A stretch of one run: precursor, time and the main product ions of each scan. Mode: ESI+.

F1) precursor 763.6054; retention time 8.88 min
large, >20%: m/z 184.0732, 377.2657, 379.2821, 381.2949, 407.3125, 408.3133
small, <20%: m/z 185.0756, 378.2727, 380.2774

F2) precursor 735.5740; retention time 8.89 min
large, >20%: m/z 184.0742, 377.2662, 378.2665, 379.2802, 381.2987
small, <20%: m/z 185.0746, 351.2484, 353.2612, 380.2885, 407.3321, 408.3176

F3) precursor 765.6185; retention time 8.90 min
large, >20%: m/z 184.0723, 381.2982, 382.2990, 407.3124, 408.3183
small, <20%: m/z 379.2790, 406.3272

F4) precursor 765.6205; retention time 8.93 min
large, >20%: m/z 184.0736, 381.2989, 407.3111
small, <20%: m/z 173.1137, 185.0770, 250.1749, 379.2905, 382.2321, 382.2990, 408.3226, 480.3405

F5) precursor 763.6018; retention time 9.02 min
large, >20%: m/z 184.0724, 185.0753, 377.2670, 378.2727, 379.2845, 407.3122, 408.3163
small, <20%: m/z 111.1149, 146.1160, 186.0801, 285.3049, 353.2544, 380.2896, 381.1288, 381.3118, 401.2505, 409.3214, 438.2985, 480.3435, 481.3450

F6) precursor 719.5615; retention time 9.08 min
large, >20%: m/z 184.0711
small, <20%: m/z 87.0459, 104.1022, 117.0912, 185.0788, 186.0801, 255.1540, 256.2678, 264.2640, 282.2834, 306.2760, 307.2768, 363.2897, 437.1171

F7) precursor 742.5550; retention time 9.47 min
large, >20%: m/z 184.0737
small, <20%: m/z 89.0553, 151.1550, 184.0363, 185.0787, 222.8618, 266.2869, 268.2963, 287.2443, 306.2823, 313.2827, 336.2482, 337.2747, 349.2308, 377.2490, 410.3335, 438.2465, 438.2994, 599.5165, 603.5270

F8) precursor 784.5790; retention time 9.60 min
large, >20%: m/z 184.0751, 784.5846
small, <20%: m/z 115.0718, 117.0760, 137.1122, 157.1154, 177.1072, 229.1581, 239.9449, 284.8195, 379.9002, 482.2538, 502.3315, 782.5718

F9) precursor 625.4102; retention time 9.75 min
large, >20%: m/z 622.0280, 623.0298
small, <20%: m/z 119.0842, 477.9818, 540.0042, 558.0208

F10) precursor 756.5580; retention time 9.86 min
large, >20%: m/z 184.0718, 756.5519
small, <20%: m/z 191.1293, 337.2677, 541.8821

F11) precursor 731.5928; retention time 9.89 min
large, >20%: m/z 184.0733, 264.2692, 265.2480, 282.2808, 300.2872, 536.5021, 554.5132, 555.5141, 572.5291
small, <20%: m/z 85.0292, 124.9986, 139.8421, 247.2436, 252.2681, 272.2618, 282.2314, 283.2774, 301.2990, 314.2692, 318.2956, 344.2744, 555.4477, 555.5729, 572.4185, 573.5248, 710.1973

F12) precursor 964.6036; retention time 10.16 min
large, >20%: m/z 338.2777, 964.6047
small, <20%: m/z 113.0964, 127.0365, 152.0679, 158.0931, 208.1883, 217.1898, 261.2281, 284.0043, 337.2719, 339.2845, 340.2606, 341.2834, 600.5087, 601.4958, 618.5540, 619.5153, 683.3560

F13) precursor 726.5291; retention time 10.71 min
large, >20%: m/z 119.0846
small, <20%: m/z 82.9497, 111.0420, 117.0935, 119.0489, 120.0879, 173.0272, 184.0639, 203.0608, 233.1775, 285.0488, 331.0212, 366.3006, 395.3084, 413.3135, 681.4853

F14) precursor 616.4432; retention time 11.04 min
large, >20%: m/z 333.0662, 521.2184, 558.4807
small, <20%: m/z 149.1339, 315.0605, 334.0746, 335.0645, 356.0772, 521.1727, 522.2446, 523.1753, 523.2155, 559.4936, 561.4033

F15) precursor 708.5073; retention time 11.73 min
large, >20%: m/z 495.2611, 496.2725, 551.3234, 552.3289, 607.3876, 608.3902, 663.4487
small, <20%: m/z 439.1977, 495.1831, 497.2747, 551.2221, 551.2591, 553.3286, 607.2908, 608.3359, 609.3803, 663.3924, 664.4566, 665.4585

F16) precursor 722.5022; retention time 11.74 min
large, >20%: m/z 551.3245, 685.4369
small, <20%: m/z 80.9493, 105.0715, 142.9366, 301.0233, 495.2255, 495.2621, 607.3763, 608.3991, 639.4908, 640.4782, 662.5847, 663.4542, 685.3213, 686.4437

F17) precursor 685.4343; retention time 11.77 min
large, >20%: m/z 685.4335
small, <20%: m/z 552.3315

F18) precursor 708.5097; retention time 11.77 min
large, >20%: m/z 495.2668, 551.3282, 552.3311, 607.3901, 608.3946, 663.4523, 664.4554
small, <20%: m/z 439.2059, 496.2710, 497.2721, 553.3327, 609.3954, 665.4630

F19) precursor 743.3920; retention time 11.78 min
large, >20%: m/z 685.4387, 686.4430
small, <20%: m/z 117.9595, 686.3405, 687.4410

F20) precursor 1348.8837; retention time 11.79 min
large, >20%: m/z 685.4363, 686.4398
small, <20%: m/z 664.4443, 687.4426, 1348.8839

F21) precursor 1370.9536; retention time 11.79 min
large, >20%: m/z 663.4517, 708.5141, 709.5131
small, <20%: m/z 664.4517, 708.4024, 710.5128

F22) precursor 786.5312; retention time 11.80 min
large, >20%: m/z 124.0864, 551.3245
small, <20%: m/z 122.0974, 123.0926, 125.0886, 495.2677, 552.3254, 553.3417, 607.3901, 608.4012, 663.4536

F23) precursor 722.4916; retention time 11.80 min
large, >20%: m/z 551.3262, 607.3934, 685.4320
small, <20%: m/z 495.2630, 496.2696, 552.3329, 608.3867, 663.4496, 664.4539, 686.4408

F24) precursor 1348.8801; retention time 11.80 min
large, >20%: m/z 685.4323, 686.4365
small, <20%: m/z 687.4400

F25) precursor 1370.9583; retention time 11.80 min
large, >20%: m/z 663.4531, 708.5090, 709.5156
small, <20%: m/z 664.4503, 665.4603, 708.3510, 710.5150

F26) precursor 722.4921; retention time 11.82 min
large, >20%: m/z 551.3250, 685.4341
small, <20%: m/z 495.2655, 496.2655, 552.3319, 607.3920, 608.3964, 663.4537, 686.4354

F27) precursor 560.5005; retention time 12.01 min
large, >20%: m/z 560.4996
small, <20%: m/z 559.5082

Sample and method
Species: Mus musculus
Instrument: maXis
Study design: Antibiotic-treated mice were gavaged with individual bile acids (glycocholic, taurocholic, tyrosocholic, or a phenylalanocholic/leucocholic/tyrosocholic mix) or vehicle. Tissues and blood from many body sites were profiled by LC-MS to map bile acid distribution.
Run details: extract: methanol-water (7:3); method: C18 reverse phase, ESI positive, maXis Impact HD; health: healthy; background: antibiotic treated (ampicillin, vancomycin, neomycin, metronidazole); material: stomach; treatment: gavage of Taurocholic acid
Project: Antibiotic Mice All Tissue
